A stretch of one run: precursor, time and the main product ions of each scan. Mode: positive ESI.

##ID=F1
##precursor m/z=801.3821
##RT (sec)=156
m/z & Height \\
162.069 & 444 \\
177.070 & 353 \\
194.098 & 588 \\
254.123 & 275 \\
291.121 & 1000 \\
323.149 & 407 \\
341.160 & 215 \\
351.145 & 275 \\
383.173 & 896 \\
384.176 & 214 \\

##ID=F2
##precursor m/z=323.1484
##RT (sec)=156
m/z & Height \\
84.014 & 70 \\
117.043 & 84 \\
121.038 & 137 \\
138.067 & 204 \\
145.041 & 193 \\
149.073 & 161 \\
162.069 & 197 \\
177.070 & 1000 \\
178.074 & 65 \\
194.097 & 67 \\

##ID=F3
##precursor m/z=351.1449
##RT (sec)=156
m/z & Height \\
110.069 & 151 \\
134.072 & 118 \\
145.040 & 132 \\
159.088 & 115 \\
162.032 & 366 \\
162.069 & 398 \\
163.052 & 174 \\
320.135 & 103 \\
332.136 & 1000 \\
333.141 & 196 \\

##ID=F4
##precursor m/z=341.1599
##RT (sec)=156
m/z & Height \\
84.013 & 564 \\
138.067 & 843 \\
150.068 & 520 \\
158.034 & 681 \\
162.069 & 882 \\
163.052 & 1000 \\
180.082 & 522 \\
194.097 & 521 \\
217.080 & 380 \\
291.122 & 445 \\

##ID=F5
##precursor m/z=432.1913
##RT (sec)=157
m/z & Height \\
84.014 & 448 \\
110.069 & 1000 \\
136.087 & 576 \\
138.067 & 721 \\
156.079 & 720 \\
158.022 & 374 \\
174.090 & 895 \\
176.034 & 379 \\
182.096 & 297 \\
349.149 & 291 \\

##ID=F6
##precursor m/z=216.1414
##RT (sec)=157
m/z & Height \\
74.028 & 465 \\
102.026 & 1000 \\
103.030 & 113 \\
145.043 & 24 \\
152.929 & 28 \\
156.071 & 28 \\
160.049 & 28 \\
164.047 & 24 \\
170.133 & 223 \\
176.998 & 24 \\

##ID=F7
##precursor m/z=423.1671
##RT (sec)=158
m/z & Height \\
102.027 & 100 \\
148.015 & 200 \\
162.032 & 136 \\
174.033 & 407 \\
201.045 & 123 \\
217.079 & 1000 \\
218.082 & 122 \\
263.087 & 531 \\
403.178 & 204 \\
421.192 & 120 \\

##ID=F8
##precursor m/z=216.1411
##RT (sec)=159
m/z & Height \\
74.028 & 325 \\
84.049 & 66 \\
102.026 & 1000 \\
103.031 & 69 \\
116.959 & 54 \\
130.041 & 82 \\
130.977 & 54 \\
145.039 & 66 \\
170.132 & 133 \\
171.066 & 55 \\

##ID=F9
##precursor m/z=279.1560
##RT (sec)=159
m/z & Height \\
69.036 & 65 \\
84.013 & 32 \\
86.066 & 1000 \\
87.069 & 55 \\
120.054 & 483 \\
121.057 & 36 \\
131.023 & 23 \\
166.063 & 140 \\

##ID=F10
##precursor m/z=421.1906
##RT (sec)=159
m/z & Height \\
86.067 & 107 \\
148.016 & 156 \\
162.033 & 111 \\
174.033 & 400 \\
201.045 & 142 \\
217.078 & 1000 \\
218.081 & 138 \\
247.056 & 106 \\
263.087 & 498 \\
403.177 & 124 \\

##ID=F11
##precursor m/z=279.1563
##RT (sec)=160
m/z & Height \\
69.037 & 193 \\
84.014 & 276 \\
86.066 & 1000 \\
87.068 & 69 \\
103.027 & 69 \\
107.022 & 83 \\
120.054 & 1000 \\
121.057 & 108 \\
135.055 & 76 \\
166.064 & 129 \\

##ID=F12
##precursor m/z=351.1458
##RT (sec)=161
m/z & Height \\
120.054 & 109 \\
145.039 & 88 \\
161.046 & 79 \\
162.069 & 215 \\
300.109 & 78 \\
318.119 & 92 \\
320.132 & 90 \\
332.135 & 1000 \\
333.142 & 182 \\
351.149 & 250 \\

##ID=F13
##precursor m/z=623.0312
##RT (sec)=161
m/z & Height \\
378.144 & 105 \\
393.962 & 166 \\
413.969 & 107 \\
415.967 & 96 \\
455.982 & 119 \\
475.988 & 124 \\
477.984 & 313 \\
540.003 & 872 \\
558.015 & 247 \\
623.031 & 1000 \\

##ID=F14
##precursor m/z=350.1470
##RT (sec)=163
m/z & Height \\
84.014 & 65 \\
95.030 & 54 \\
130.024 & 69 \\
160.053 & 91 \\
314.161 & 127 \\
318.120 & 84 \\
320.135 & 84 \\
332.135 & 1000 \\
333.140 & 130 \\
350.148 & 679 \\

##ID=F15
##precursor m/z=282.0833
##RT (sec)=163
m/z & Height \\
103.026 & 170 \\
120.054 & 1000 \\
121.056 & 108 \\
129.044 & 97 \\
144.057 & 136 \\
157.041 & 125 \\
172.054 & 379 \\
182.039 & 186 \\
190.068 & 78 \\
200.051 & 259 \\

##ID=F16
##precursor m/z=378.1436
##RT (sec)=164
m/z & Height \\
124.011 & 121 \\
163.053 & 131 \\
177.069 & 918 \\
217.065 & 171 \\
288.107 & 154 \\
300.108 & 790 \\
301.111 & 112 \\
318.119 & 1000 \\
319.124 & 159 \\
378.143 & 938 \\

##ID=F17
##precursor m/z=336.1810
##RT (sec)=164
m/z & Height \\
110.057 & 71 \\
120.053 & 54 \\
135.066 & 76 \\
139.059 & 38 \\
163.063 & 448 \\
164.068 & 54 \\
177.072 & 38 \\
318.170 & 577 \\
319.172 & 99 \\
336.181 & 1000 \\

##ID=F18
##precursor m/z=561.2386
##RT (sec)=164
m/z & Height \\
84.012 & 167 \\
164.085 & 322 \\
174.091 & 234 \\
182.096 & 314 \\
183.057 & 277 \\
195.057 & 197 \\
196.041 & 249 \\
246.092 & 1000 \\
247.096 & 176 \\
561.239 & 506 \\

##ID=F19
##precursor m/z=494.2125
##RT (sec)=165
m/z & Height \\
115.989 & 244 \\
133.076 & 220 \\
143.987 & 244 \\
151.088 & 282 \\
161.999 & 1000 \\
169.100 & 347 \\
227.092 & 166 \\
245.104 & 272 \\
348.135 & 131 \\
419.176 & 128 \\

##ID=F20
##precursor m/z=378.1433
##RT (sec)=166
m/z & Height \\
124.011 & 118 \\
163.052 & 157 \\
177.070 & 743 \\
217.065 & 168 \\
288.106 & 135 \\
300.107 & 731 \\
301.110 & 119 \\
318.119 & 1000 \\
360.131 & 149 \\
378.143 & 855 \\

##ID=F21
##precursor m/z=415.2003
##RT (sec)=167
m/z & Height \\
106.037 & 178 \\
121.038 & 357 \\
138.066 & 842 \\
162.069 & 1000 \\
176.085 & 622 \\
177.070 & 680 \\
194.097 & 736 \\
273.109 & 221 \\
291.121 & 538 \\
305.137 & 239 \\

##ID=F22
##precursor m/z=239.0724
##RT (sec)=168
m/z & Height \\
91.024 & 113 \\
97.035 & 67 \\
110.044 & 108 \\
122.042 & 68 \\
130.042 & 104 \\
142.000 & 63 \\
163.052 & 88 \\
191.137 & 70 \\
237.143 & 200 \\
239.072 & 1000 \\

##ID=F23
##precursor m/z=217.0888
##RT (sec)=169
m/z & Height \\
83.019 & 297 \\
99.014 & 78 \\
101.030 & 161 \\
111.017 & 547 \\
112.020 & 57 \\
113.033 & 186 \\
127.048 & 181 \\
155.047 & 1000 \\
173.060 & 571 \\
217.089 & 70 \\

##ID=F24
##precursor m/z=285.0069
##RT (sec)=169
m/z & Height \\
65.005 & 40 \\
92.020 & 822 \\
93.023 & 32 \\
108.016 & 1000 \\
109.019 & 46 \\
110.033 & 70 \\
129.991 & 137 \\
155.988 & 789 \\
156.992 & 42 \\
157.984 & 31 \\

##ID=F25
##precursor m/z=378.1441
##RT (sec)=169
m/z & Height \\
138.068 & 109 \\
162.069 & 110 \\
163.052 & 130 \\
177.070 & 769 \\
204.045 & 186 \\
288.108 & 143 \\
300.108 & 632 \\
318.119 & 1000 \\
319.121 & 163 \\
378.144 & 693 \\

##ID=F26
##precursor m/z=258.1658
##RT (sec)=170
m/z & Height \\
95.056 & 165 \\
97.071 & 75 \\
107.057 & 63 \\
140.082 & 598 \\
141.085 & 60 \\
158.094 & 793 \\
166.100 & 57 \\
226.137 & 1000 \\
227.139 & 92 \\
258.165 & 171 \\

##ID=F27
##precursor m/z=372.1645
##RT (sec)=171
m/z & Height \\
86.066 & 598 \\
116.079 & 293 \\
140.082 & 377 \\
158.093 & 410 \\
162.068 & 458 \\
163.053 & 716 \\
197.109 & 302 \\
215.120 & 506 \\
243.117 & 708 \\
342.156 & 1000 \\

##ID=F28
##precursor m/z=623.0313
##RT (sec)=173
m/z & Height \\
393.963 & 181 \\
413.970 & 132 \\
415.967 & 138 \\
455.984 & 165 \\
475.988 & 168 \\
477.984 & 369 \\
540.003 & 932 \\
541.006 & 96 \\
558.014 & 278 \\
623.031 & 1000 \\

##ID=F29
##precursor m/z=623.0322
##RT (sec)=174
m/z & Height \\
393.961 & 141 \\
413.968 & 111 \\
415.965 & 123 \\
455.983 & 154 \\
475.989 & 184 \\
477.985 & 329 \\
540.004 & 860 \\
541.005 & 80 \\
558.014 & 317 \\
623.031 & 1000 \\

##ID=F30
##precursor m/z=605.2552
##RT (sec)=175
m/z & Height \\
162.069 & 1000 \\
164.048 & 924 \\
177.069 & 605 \\
194.061 & 714 \\
194.098 & 430 \\
208.042 & 504 \\
212.073 & 451 \\
222.095 & 617 \\
238.054 & 448 \\
521.210 & 605 \\

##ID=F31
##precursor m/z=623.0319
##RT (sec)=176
m/z & Height \\
331.944 & 100 \\
393.963 & 173 \\
415.969 & 105 \\
455.983 & 149 \\
475.989 & 219 \\
477.985 & 365 \\
540.004 & 759 \\
541.005 & 81 \\
558.010 & 247 \\
623.032 & 1000 \\

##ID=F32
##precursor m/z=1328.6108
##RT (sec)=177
m/z & Height \\
305.138 & 34 \\
314.148 & 49 \\
383.173 & 113 \\
384.177 & 25 \\
411.169 & 67 \\
443.196 & 1000 \\
444.200 & 212 \\
445.202 & 38 \\

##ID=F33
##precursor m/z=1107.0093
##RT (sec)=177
m/z & Height \\
222.095 & 65 \\
236.112 & 47 \\
305.137 & 65 \\
314.149 & 78 \\
383.173 & 274 \\
384.175 & 47 \\
411.170 & 160 \\
443.196 & 1000 \\
444.200 & 230 \\
445.202 & 37 \\

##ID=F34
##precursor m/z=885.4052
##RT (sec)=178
m/z & Height \\
162.069 & 582 \\
194.097 & 267 \\
222.095 & 550 \\
254.124 & 219 \\
305.138 & 251 \\
314.149 & 219 \\
383.173 & 1000 \\
411.169 & 731 \\
443.196 & 865 \\
444.200 & 193 \\

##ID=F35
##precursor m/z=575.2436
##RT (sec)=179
m/z & Height \\
121.039 & 402 \\
130.025 & 538 \\
138.067 & 480 \\
162.069 & 1000 \\
163.053 & 488 \\
164.049 & 735 \\
177.069 & 745 \\
194.098 & 638 \\
208.043 & 328 \\
222.093 & 562 \\

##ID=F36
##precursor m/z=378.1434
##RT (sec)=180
m/z & Height \\
124.010 & 89 \\
163.053 & 94 \\
177.069 & 659 \\
178.072 & 86 \\
286.092 & 95 \\
288.107 & 86 \\
300.108 & 1000 \\
301.111 & 143 \\
318.119 & 714 \\
378.143 & 516 \\

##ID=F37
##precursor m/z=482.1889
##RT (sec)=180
m/z & Height \\
86.066 & 135 \\
136.051 & 195 \\
163.053 & 142 \\
177.072 & 231 \\
195.093 & 194 \\
296.138 & 161 \\
310.163 & 266 \\
328.179 & 1000 \\
329.182 & 327 \\
480.264 & 184 \\

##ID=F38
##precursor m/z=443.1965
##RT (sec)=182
m/z & Height \\
106.037 & 205 \\
121.038 & 143 \\
130.024 & 172 \\
138.067 & 652 \\
162.068 & 1000 \\
163.053 & 390 \\
166.064 & 230 \\
177.070 & 235 \\
194.098 & 301 \\
222.095 & 323 \\

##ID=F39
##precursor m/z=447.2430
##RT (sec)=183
m/z & Height \\
246.133 & 51 \\
256.118 & 55 \\
272.099 & 61 \\
274.129 & 1000 \\
275.133 & 204 \\
276.139 & 27 \\
287.042 & 29 \\
290.126 & 35 \\
292.141 & 49 \\
447.242 & 886 \\

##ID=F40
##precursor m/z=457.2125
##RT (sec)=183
m/z & Height \\
106.037 & 185 \\
138.066 & 489 \\
144.041 & 282 \\
162.069 & 1000 \\
163.052 & 287 \\
166.064 & 278 \\
176.085 & 224 \\
177.070 & 266 \\
194.098 & 271 \\
222.095 & 353 \\

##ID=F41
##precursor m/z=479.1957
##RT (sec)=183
m/z & Height \\
162.069 & 168 \\
177.069 & 300 \\
216.081 & 161 \\
259.080 & 117 \\
327.119 & 100 \\
359.148 & 1000 \\
360.151 & 275 \\
419.172 & 517 \\
420.173 & 114 \\
479.194 & 607 \\

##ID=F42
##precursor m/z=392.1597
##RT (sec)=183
m/z & Height \\
163.054 & 135 \\
177.070 & 1000 \\
217.067 & 121 \\
246.098 & 122 \\
278.123 & 167 \\
300.107 & 198 \\
310.153 & 133 \\
314.123 & 283 \\
332.136 & 411 \\
392.159 & 536 \\

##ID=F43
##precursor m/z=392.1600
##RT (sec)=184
m/z & Height \\
138.028 & 108 \\
163.052 & 173 \\
177.070 & 1000 \\
195.081 & 114 \\
217.064 & 98 \\
278.122 & 133 \\
300.107 & 174 \\
314.124 & 290 \\
332.135 & 320 \\
392.160 & 433 \\

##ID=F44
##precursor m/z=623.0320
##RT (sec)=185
m/z & Height \\
393.963 & 150 \\
413.969 & 120 \\
415.963 & 108 \\
455.982 & 147 \\
475.990 & 177 \\
477.986 & 306 \\
540.003 & 925 \\
541.008 & 77 \\
558.014 & 253 \\
623.031 & 1000 \\

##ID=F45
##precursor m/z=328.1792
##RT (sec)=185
m/z & Height \\
144.056 & 78 \\
168.059 & 47 \\
169.066 & 127 \\
182.078 & 36 \\
238.141 & 150 \\
239.145 & 45 \\
266.139 & 307 \\
267.142 & 69 \\
284.149 & 112 \\
328.179 & 1000 \\

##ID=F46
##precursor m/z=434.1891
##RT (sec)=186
m/z & Height \\
75.990 & 67 \\
127.086 & 182 \\
159.061 & 1000 \\
160.064 & 104 \\
161.999 & 250 \\
179.027 & 234 \\
202.107 & 155 \\
233.042 & 82 \\
287.128 & 247 \\
359.154 & 86 \\

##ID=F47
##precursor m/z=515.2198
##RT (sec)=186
m/z & Height \\
106.036 & 248 \\
114.028 & 215 \\
138.066 & 583 \\
142.025 & 696 \\
156.043 & 239 \\
162.069 & 1000 \\
163.052 & 386 \\
177.070 & 302 \\
194.097 & 313 \\
222.094 & 395 \\

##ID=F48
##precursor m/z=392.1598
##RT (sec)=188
m/z & Height \\
138.027 & 204 \\
163.053 & 313 \\
177.070 & 1000 \\
217.065 & 152 \\
246.097 & 163 \\
278.124 & 238 \\
310.153 & 125 \\
314.124 & 693 \\
332.135 & 473 \\
392.159 & 688 \\

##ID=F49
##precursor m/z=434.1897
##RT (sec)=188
m/z & Height \\
120.054 & 175 \\
127.087 & 159 \\
159.060 & 1000 \\
160.063 & 159 \\
162.001 & 142 \\
177.070 & 220 \\
179.028 & 233 \\
188.086 & 224 \\
287.131 & 218 \\
376.129 & 188 \\

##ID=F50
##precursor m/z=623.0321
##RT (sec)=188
m/z & Height \\
393.962 & 159 \\
413.970 & 114 \\
415.966 & 113 \\
455.982 & 153 \\
475.990 & 159 \\
477.984 & 291 \\
540.003 & 787 \\
541.007 & 94 \\
558.013 & 225 \\
623.032 & 1000 \\

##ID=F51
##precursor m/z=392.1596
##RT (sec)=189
m/z & Height \\
138.028 & 197 \\
163.053 & 339 \\
177.070 & 1000 \\
217.065 & 175 \\
246.097 & 202 \\
278.124 & 220 \\
314.124 & 905 \\
315.127 & 178 \\
332.136 & 508 \\
392.159 & 582 \\

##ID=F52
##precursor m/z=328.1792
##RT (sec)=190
m/z & Height \\
168.059 & 69 \\
169.066 & 15 \\
212.088 & 93 \\
213.091 & 17 \\
238.143 & 29 \\
266.138 & 69 \\
267.142 & 15 \\
284.151 & 181 \\
285.154 & 39 \\
328.179 & 1000 \\

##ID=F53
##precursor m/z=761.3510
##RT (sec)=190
m/z & Height \\
177.070 & 23 \\
278.125 & 22 \\
310.153 & 46 \\
314.124 & 146 \\
315.127 & 26 \\
332.136 & 122 \\
333.140 & 21 \\
392.160 & 1000 \\
393.163 & 227 \\
394.166 & 34 \\

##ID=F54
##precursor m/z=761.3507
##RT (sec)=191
m/z & Height \\
177.069 & 27 \\
278.125 & 38 \\
310.153 & 82 \\
314.124 & 161 \\
315.128 & 29 \\
332.135 & 139 \\
333.139 & 21 \\
392.160 & 1000 \\
393.163 & 210 \\
394.166 & 32 \\

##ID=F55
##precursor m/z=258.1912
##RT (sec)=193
m/z & Height \\
69.037 & 48 \\
86.067 & 49 \\
88.010 & 149 \\
98.067 & 1000 \\
99.071 & 63 \\
116.079 & 613 \\
117.084 & 22 \\
144.078 & 519 \\
171.128 & 60 \\
212.183 & 77 \\

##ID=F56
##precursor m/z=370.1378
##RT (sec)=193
m/z & Height \\
179.083 & 599 \\
180.090 & 268 \\
195.079 & 538 \\
196.115 & 141 \\
206.097 & 135 \\
210.104 & 157 \\
222.093 & 136 \\
236.108 & 132 \\
254.120 & 616 \\
370.137 & 1000 \\

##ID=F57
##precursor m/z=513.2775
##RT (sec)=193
m/z & Height \\
95.032 & 359 \\
130.025 & 626 \\
138.067 & 244 \\
154.110 & 833 \\
162.069 & 613 \\
163.053 & 499 \\
180.081 & 1000 \\
192.082 & 300 \\
198.104 & 431 \\
321.129 & 189 \\

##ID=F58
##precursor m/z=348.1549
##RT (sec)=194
m/z & Height \\
67.021 & 118 \\
81.038 & 163 \\
93.041 & 166 \\
95.056 & 1000 \\
109.073 & 110 \\
119.059 & 169 \\
123.054 & 435 \\
136.086 & 170 \\
141.066 & 173 \\
155.083 & 113 \\

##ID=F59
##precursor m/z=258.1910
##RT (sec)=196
m/z & Height \\
88.009 & 1000 \\
89.013 & 29 \\
98.067 & 120 \\
116.080 & 103 \\
144.078 & 80 \\
212.182 & 50 \\

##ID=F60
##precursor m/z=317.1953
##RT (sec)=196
m/z & Height \\
84.014 & 651 \\
98.031 & 161 \\
99.015 & 251 \\
130.024 & 196 \\
130.059 & 155 \\
142.136 & 185 \\
158.131 & 876 \\
170.132 & 1000 \\
188.145 & 833 \\
224.148 & 194 \\

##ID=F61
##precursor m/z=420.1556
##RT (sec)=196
m/z & Height \\
86.065 & 158 \\
162.068 & 247 \\
177.069 & 352 \\
204.082 & 157 \\
289.087 & 184 \\
300.108 & 1000 \\
301.112 & 160 \\
360.131 & 301 \\
402.220 & 521 \\
403.223 & 166 \\

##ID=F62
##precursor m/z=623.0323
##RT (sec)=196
m/z & Height \\
331.942 & 88 \\
393.963 & 137 \\
413.972 & 97 \\
415.965 & 90 \\
455.982 & 134 \\
475.992 & 122 \\
477.984 & 236 \\
540.004 & 814 \\
558.014 & 234 \\
623.031 & 1000 \\

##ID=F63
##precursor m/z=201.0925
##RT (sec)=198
m/z & Height \\
67.021 & 148 \\
71.017 & 66 \\
79.023 & 77 \\
81.038 & 102 \\
91.024 & 272 \\
93.040 & 217 \\
95.056 & 1000 \\
109.073 & 180 \\
119.059 & 106 \\
137.069 & 55 \\

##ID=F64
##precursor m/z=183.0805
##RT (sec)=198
m/z & Height \\
67.021 & 295 \\
77.007 & 126 \\
79.023 & 232 \\
91.025 & 1000 \\
93.041 & 295 \\
95.056 & 822 \\
97.941 & 111 \\
109.074 & 232 \\
117.043 & 172 \\
119.059 & 306 \\

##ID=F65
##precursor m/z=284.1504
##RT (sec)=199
m/z & Height \\
167.051 & 64 \\
168.059 & 740 \\
169.064 & 148 \\
170.074 & 39 \\
182.076 & 102 \\
238.142 & 143 \\
239.145 & 35 \\
266.138 & 459 \\
267.142 & 61 \\
284.150 & 1000 \\

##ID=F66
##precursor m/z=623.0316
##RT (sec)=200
m/z & Height \\
393.962 & 156 \\
413.971 & 104 \\
415.966 & 97 \\
455.983 & 111 \\
475.987 & 179 \\
477.985 & 299 \\
540.003 & 794 \\
541.005 & 83 \\
558.014 & 249 \\
623.032 & 1000 \\

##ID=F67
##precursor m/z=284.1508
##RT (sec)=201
m/z & Height \\
168.058 & 231 \\
169.067 & 599 \\
170.071 & 104 \\
182.076 & 151 \\
196.092 & 54 \\
238.142 & 557 \\
239.145 & 82 \\
266.139 & 1000 \\
267.143 & 129 \\
284.151 & 356 \\

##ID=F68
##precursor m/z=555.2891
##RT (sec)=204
m/z & Height \\
130.024 & 518 \\
162.068 & 1000 \\
163.052 & 896 \\
174.071 & 216 \\
174.091 & 194 \\
180.080 & 448 \\
192.081 & 303 \\
210.131 & 497 \\
222.095 & 612 \\
240.106 & 391 \\

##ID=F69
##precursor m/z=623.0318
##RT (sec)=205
m/z & Height \\
393.963 & 189 \\
413.970 & 119 \\
415.964 & 121 \\
455.981 & 164 \\
475.990 & 162 \\
477.985 & 365 \\
540.004 & 889 \\
541.006 & 103 \\
558.014 & 262 \\
623.031 & 1000 \\

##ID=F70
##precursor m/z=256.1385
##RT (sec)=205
m/z & Height \\
91.024 & 155 \\
93.014 & 82 \\
95.031 & 615 \\
97.010 & 268 \\
121.013 & 730 \\
139.025 & 1000 \\
140.030 & 130 \\
154.111 & 160 \\
177.114 & 144 \\
198.104 & 662 \\

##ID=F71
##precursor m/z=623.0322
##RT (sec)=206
m/z & Height \\
393.962 & 158 \\
413.970 & 151 \\
415.965 & 114 \\
455.983 & 157 \\
475.989 & 172 \\
477.986 & 306 \\
540.003 & 820 \\
541.006 & 103 \\
558.015 & 287 \\
623.031 & 1000 \\

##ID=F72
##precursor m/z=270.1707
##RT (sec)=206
m/z & Height \\
156.054 & 25 \\
169.067 & 395 \\
170.071 & 40 \\
182.077 & 22 \\
226.142 & 1000 \\
227.144 & 163 \\
270.171 & 853 \\

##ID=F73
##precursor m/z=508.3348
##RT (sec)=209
m/z & Height \\
95.031 & 148 \\
113.044 & 350 \\
139.086 & 35 \\
265.139 & 44 \\
405.267 & 1000 \\
406.270 & 278 \\
407.276 & 60 \\
464.343 & 823 \\
465.346 & 282 \\
466.354 & 62 \\

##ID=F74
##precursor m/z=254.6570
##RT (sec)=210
m/z & Height \\
95.030 & 298 \\
95.056 & 105 \\
97.011 & 214 \\
105.042 & 75 \\
121.013 & 508 \\
139.025 & 1000 \\
154.110 & 127 \\
198.104 & 898 \\
199.107 & 97 \\
217.152 & 126 \\

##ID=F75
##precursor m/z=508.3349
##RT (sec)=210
m/z & Height \\
95.031 & 182 \\
113.044 & 284 \\
265.139 & 41 \\
405.268 & 1000 \\
406.270 & 281 \\
407.281 & 107 \\
421.264 & 33 \\
464.342 & 758 \\
465.346 & 254 \\
466.355 & 74 \\

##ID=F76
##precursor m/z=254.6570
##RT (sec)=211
m/z & Height \\
95.031 & 296 \\
95.057 & 93 \\
97.010 & 146 \\
107.057 & 96 \\
121.013 & 361 \\
139.025 & 1000 \\
154.111 & 87 \\
198.104 & 865 \\
199.105 & 102 \\
217.153 & 95 \\

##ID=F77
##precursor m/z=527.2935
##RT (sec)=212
m/z & Height \\
130.024 & 1000 \\
138.067 & 373 \\
150.068 & 393 \\
162.068 & 697 \\
163.052 & 780 \\
177.070 & 659 \\
180.080 & 409 \\
194.097 & 617 \\
210.131 & 268 \\
222.095 & 265 \\

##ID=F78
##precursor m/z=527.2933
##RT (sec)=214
m/z & Height \\
130.025 & 1000 \\
138.066 & 498 \\
150.068 & 990 \\
162.069 & 852 \\
163.053 & 726 \\
176.085 & 296 \\
177.070 & 925 \\
180.081 & 752 \\
194.098 & 716 \\
259.129 & 338 \\

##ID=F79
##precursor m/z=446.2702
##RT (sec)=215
m/z & Height \\
136.036 & 294 \\
137.037 & 29 \\
138.067 & 38 \\
151.087 & 37 \\
162.063 & 39 \\
163.055 & 30 \\
194.098 & 27 \\
330.123 & 31 \\
429.246 & 33 \\
446.270 & 1000 \\

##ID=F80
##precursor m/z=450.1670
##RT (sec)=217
m/z & Height \\
110.044 & 363 \\
136.036 & 575 \\
156.053 & 248 \\
177.070 & 385 \\
330.121 & 1000 \\
390.142 & 503 \\
402.231 & 231 \\
406.300 & 258 \\
420.243 & 324 \\
450.168 & 409 \\

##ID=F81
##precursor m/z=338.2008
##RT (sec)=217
m/z & Height \\
81.039 & 15 \\
110.043 & 15 \\
131.062 & 18 \\
209.103 & 94 \\
210.106 & 27 \\
222.108 & 16 \\
284.149 & 17 \\
336.182 & 17 \\
336.242 & 65 \\
338.201 & 1000 \\

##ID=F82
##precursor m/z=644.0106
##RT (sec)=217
m/z & Height \\
272.127 & 778 \\
293.205 & 717 \\
330.129 & 633 \\
383.186 & 605 \\
442.251 & 572 \\
472.272 & 972 \\
641.326 & 1000 \\
642.326 & 556 \\
642.365 & 683 \\
644.004 & 944 \\

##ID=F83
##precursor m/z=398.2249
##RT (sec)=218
m/z & Height \\
138.066 & 12 \\
168.060 & 42 \\
266.139 & 76 \\
267.140 & 15 \\
282.140 & 24 \\
284.150 & 250 \\
285.154 & 54 \\
380.213 & 94 \\
381.216 & 19 \\
398.224 & 1000 \\

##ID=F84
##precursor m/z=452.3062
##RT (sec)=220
m/z & Height \\
95.031 & 41 \\
110.043 & 433 \\
111.050 & 37 \\
112.060 & 44 \\
156.053 & 384 \\
157.059 & 43 \\
406.299 & 302 \\
407.301 & 106 \\
408.311 & 48 \\
452.305 & 1000 \\

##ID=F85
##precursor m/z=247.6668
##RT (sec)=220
m/z & Height \\
83.055 & 102 \\
95.031 & 215 \\
97.010 & 123 \\
121.013 & 360 \\
139.025 & 854 \\
163.101 & 96 \\
177.118 & 214 \\
198.104 & 1000 \\
222.178 & 75 \\
236.195 & 103 \\

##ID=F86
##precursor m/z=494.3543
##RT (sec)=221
m/z & Height \\
95.031 & 188 \\
113.044 & 273 \\
251.123 & 104 \\
391.287 & 1000 \\
392.291 & 256 \\
393.293 & 40 \\
407.283 & 29 \\
450.363 & 706 \\
451.367 & 276 \\
452.370 & 37 \\

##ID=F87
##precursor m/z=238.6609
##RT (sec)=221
m/z & Height \\
95.031 & 484 \\
97.010 & 95 \\
121.013 & 360 \\
139.025 & 1000 \\
163.102 & 265 \\
177.117 & 560 \\
180.095 & 85 \\
198.105 & 804 \\
222.178 & 154 \\
236.193 & 99 \\

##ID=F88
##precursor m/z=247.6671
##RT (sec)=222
m/z & Height \\
83.054 & 116 \\
95.030 & 296 \\
97.010 & 122 \\
121.013 & 418 \\
139.025 & 998 \\
154.111 & 81 \\
163.101 & 100 \\
177.117 & 212 \\
198.104 & 1000 \\
236.195 & 113 \\

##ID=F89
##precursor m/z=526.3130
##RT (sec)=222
m/z & Height \\
176.085 & 46 \\
428.237 & 32 \\
476.273 & 42 \\
480.309 & 25 \\
490.291 & 171 \\
491.294 & 85 \\
508.303 & 539 \\
509.306 & 296 \\
510.309 & 34 \\
526.312 & 1000 \\

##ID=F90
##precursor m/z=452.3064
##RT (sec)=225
m/z & Height \\
95.031 & 38 \\
110.044 & 472 \\
112.059 & 52 \\
141.103 & 39 \\
156.054 & 446 \\
391.288 & 34 \\
406.299 & 409 \\
407.300 & 155 \\
408.311 & 50 \\
452.306 & 1000 \\

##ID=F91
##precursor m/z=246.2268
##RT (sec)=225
m/z & Height \\
93.015 & 91 \\
95.031 & 244 \\
97.010 & 234 \\
121.013 & 653 \\
133.051 & 78 \\
139.025 & 1000 \\
147.067 & 69 \\
189.118 & 132 \\
198.104 & 596 \\
246.227 & 171 \\

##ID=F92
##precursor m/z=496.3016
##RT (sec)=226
m/z & Height \\
95.031 & 218 \\
141.103 & 42 \\
391.287 & 1000 \\
392.291 & 241 \\
393.293 & 35 \\
450.363 & 634 \\
451.367 & 156 \\
476.274 & 38 \\
494.286 & 46 \\
496.301 & 31 \\

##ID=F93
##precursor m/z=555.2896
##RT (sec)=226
m/z & Height \\
116.043 & 132 \\
162.068 & 113 \\
184.054 & 218 \\
229.133 & 102 \\
257.136 & 84 \\
382.245 & 137 \\
552.277 & 91 \\
552.312 & 123 \\
553.274 & 1000 \\
553.343 & 126 \\

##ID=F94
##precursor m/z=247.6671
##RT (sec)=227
m/z & Height \\
95.031 & 284 \\
95.056 & 62 \\
97.010 & 145 \\
121.013 & 559 \\
133.050 & 65 \\
139.025 & 1000 \\
154.111 & 65 \\
189.118 & 102 \\
198.104 & 899 \\
199.107 & 90 \\

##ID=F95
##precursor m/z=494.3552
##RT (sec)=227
m/z & Height \\
95.031 & 286 \\
113.044 & 37 \\
141.103 & 43 \\
235.127 & 28 \\
391.287 & 1000 \\
392.292 & 268 \\
393.293 & 42 \\
407.281 & 37 \\
450.363 & 623 \\
451.366 & 182 \\

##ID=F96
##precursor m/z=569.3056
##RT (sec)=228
m/z & Height \\
121.038 & 220 \\
130.024 & 750 \\
138.066 & 440 \\
162.069 & 1000 \\
163.053 & 381 \\
176.085 & 261 \\
177.069 & 537 \\
194.097 & 398 \\
222.094 & 476 \\
254.122 & 180 \\

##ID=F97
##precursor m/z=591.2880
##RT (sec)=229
m/z & Height \\
216.081 & 219 \\
278.120 & 374 \\
313.140 & 317 \\
353.218 & 479 \\
373.165 & 445 \\
420.157 & 209 \\
433.188 & 482 \\
465.179 & 412 \\
466.174 & 188 \\
591.289 & 1000 \\

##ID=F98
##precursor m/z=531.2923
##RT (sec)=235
m/z & Height \\
141.066 & 96 \\
159.057 & 139 \\
213.109 & 96 \\
395.213 & 90 \\
439.248 & 90 \\
443.283 & 183 \\
461.262 & 296 \\
462.267 & 108 \\
479.278 & 253 \\
529.311 & 1000 \\

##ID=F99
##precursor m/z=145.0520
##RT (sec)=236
m/z & Height \\
77.006 & 22 \\
101.009 & 37 \\
128.023 & 1000 \\
129.023 & 155 \\
130.018 & 22 \\
145.052 & 255 \\

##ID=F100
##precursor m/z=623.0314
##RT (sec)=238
m/z & Height \\
331.943 & 115 \\
393.963 & 235 \\
413.970 & 126 \\
415.966 & 127 \\
455.982 & 175 \\
475.988 & 174 \\
477.984 & 331 \\
540.004 & 908 \\
558.016 & 310 \\
623.032 & 1000 \\

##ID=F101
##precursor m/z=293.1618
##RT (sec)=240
m/z & Height \\
91.024 & 250 \\
95.056 & 348 \\
105.043 & 233 \\
107.057 & 262 \\
111.017 & 1000 \\
119.059 & 376 \\
131.061 & 311 \\
133.076 & 350 \\
135.054 & 228 \\
145.077 & 443 \\

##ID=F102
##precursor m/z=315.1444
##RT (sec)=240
m/z & Height \\
95.055 & 366 \\
97.072 & 108 \\
123.056 & 132 \\
140.083 & 1000 \\
141.085 & 146 \\
158.095 & 898 \\
159.100 & 122 \\
161.073 & 89 \\
188.061 & 94 \\
203.086 & 401 \\

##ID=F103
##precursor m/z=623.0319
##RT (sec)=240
m/z & Height \\
331.943 & 85 \\
393.964 & 169 \\
413.971 & 104 \\
415.965 & 130 \\
455.982 & 147 \\
475.988 & 179 \\
477.985 & 321 \\
540.005 & 789 \\
558.016 & 301 \\
623.031 & 1000 \\

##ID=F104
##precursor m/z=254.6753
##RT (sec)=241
m/z & Height \\
93.041 & 93 \\
95.031 & 294 \\
97.011 & 196 \\
121.013 & 481 \\
139.025 & 1000 \\
147.066 & 89 \\
154.111 & 106 \\
189.118 & 95 \\
198.104 & 955 \\
199.107 & 85 \\

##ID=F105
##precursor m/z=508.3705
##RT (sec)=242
m/z & Height \\
405.304 & 35 \\
412.242 & 56 \\
423.270 & 90 \\
460.279 & 109 \\
461.283 & 35 \\
474.295 & 336 \\
475.299 & 108 \\
492.306 & 1000 \\
493.310 & 303 \\
494.314 & 36 \\

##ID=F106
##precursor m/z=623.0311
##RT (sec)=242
m/z & Height \\
331.944 & 97 \\
393.962 & 171 \\
413.969 & 122 \\
415.965 & 121 \\
455.981 & 143 \\
475.987 & 191 \\
477.985 & 314 \\
540.004 & 851 \\
558.015 & 271 \\
623.031 & 1000 \\

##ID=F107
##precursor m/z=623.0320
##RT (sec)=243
m/z & Height \\
331.944 & 107 \\
393.962 & 170 \\
413.970 & 132 \\
415.967 & 96 \\
455.983 & 178 \\
475.990 & 169 \\
477.985 & 332 \\
540.003 & 858 \\
558.013 & 248 \\
623.032 & 1000 \\

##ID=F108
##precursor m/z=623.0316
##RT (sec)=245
m/z & Height \\
393.963 & 156 \\
413.969 & 81 \\
415.967 & 117 \\
455.982 & 120 \\
475.988 & 155 \\
477.983 & 305 \\
540.003 & 827 \\
541.007 & 94 \\
558.016 & 273 \\
623.032 & 1000 \\

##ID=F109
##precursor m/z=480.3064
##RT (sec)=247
m/z & Height \\
380.214 & 74 \\
390.234 & 56 \\
391.242 & 88 \\
432.283 & 52 \\
442.268 & 467 \\
443.272 & 146 \\
460.280 & 856 \\
461.283 & 277 \\
462.286 & 47 \\
478.291 & 1000 \\

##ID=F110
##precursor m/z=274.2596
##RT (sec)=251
m/z & Height \\
70.032 & 19 \\
88.045 & 83 \\
102.063 & 37 \\
106.058 & 68 \\
212.219 & 10 \\
230.231 & 35 \\
256.248 & 175 \\
257.251 & 27 \\
258.254 & 6 \\
274.259 & 1000 \\

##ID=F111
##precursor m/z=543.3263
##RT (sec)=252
m/z & Height \\
123.055 & 29 \\
157.078 & 18 \\
161.111 & 18 \\
213.110 & 24 \\
295.217 & 21 \\
366.293 & 35 \\
523.300 & 33 \\
540.289 & 197 \\
541.310 & 743 \\
543.327 & 1000 \\

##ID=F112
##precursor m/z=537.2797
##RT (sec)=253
m/z & Height \\
104.078 & 8 \\
184.052 & 34 \\
411.242 & 8 \\
433.231 & 24 \\
434.231 & 7 \\
461.225 & 14 \\
462.228 & 6 \\
519.269 & 16 \\
537.279 & 1000 \\

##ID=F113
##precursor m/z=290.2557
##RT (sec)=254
m/z & Height \\
74.028 & 20 \\
88.046 & 230 \\
118.060 & 100 \\
122.054 & 34 \\
228.216 & 22 \\
242.232 & 1000 \\
243.234 & 126 \\
272.242 & 34 \\
290.256 & 399 \\

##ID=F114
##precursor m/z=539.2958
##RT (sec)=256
m/z & Height \\
184.053 & 18 \\
483.306 & 6 \\
521.284 & 24 \\
522.291 & 11 \\
537.278 & 40 \\
539.295 & 1000 \\

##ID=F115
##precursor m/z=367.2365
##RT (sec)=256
m/z & Height \\
112.048 & 56 \\
150.033 & 57 \\
203.035 & 51 \\
222.132 & 58 \\
303.146 & 48 \\
322.227 & 57 \\
347.140 & 51 \\
365.147 & 65 \\
365.221 & 178 \\
367.235 & 1000 \\

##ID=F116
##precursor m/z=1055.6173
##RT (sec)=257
m/z & Height \\
537.279 & 41 \\
539.295 & 1000 \\
540.300 & 303 \\
541.307 & 113 \\
542.314 & 24 \\
543.325 & 45 \\

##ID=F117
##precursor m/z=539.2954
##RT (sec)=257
m/z & Height \\
521.284 & 30 \\
522.288 & 10 \\
537.278 & 64 \\
539.295 & 1000 \\

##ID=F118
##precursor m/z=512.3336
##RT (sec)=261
m/z & Height \\
230.137 & 28 \\
422.262 & 21 \\
423.268 & 21 \\
462.295 & 107 \\
463.299 & 41 \\
476.311 & 49 \\
494.322 & 1000 \\
495.325 & 369 \\
496.329 & 64 \\
512.333 & 74 \\

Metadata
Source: Tricholoma inamoenum
MS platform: impact HD
Sample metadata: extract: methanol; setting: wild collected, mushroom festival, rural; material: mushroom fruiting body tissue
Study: Mount Pisgah Mushrooms 2019 Samples
Tags: Mushrooms, Mount Pisgah
Accession: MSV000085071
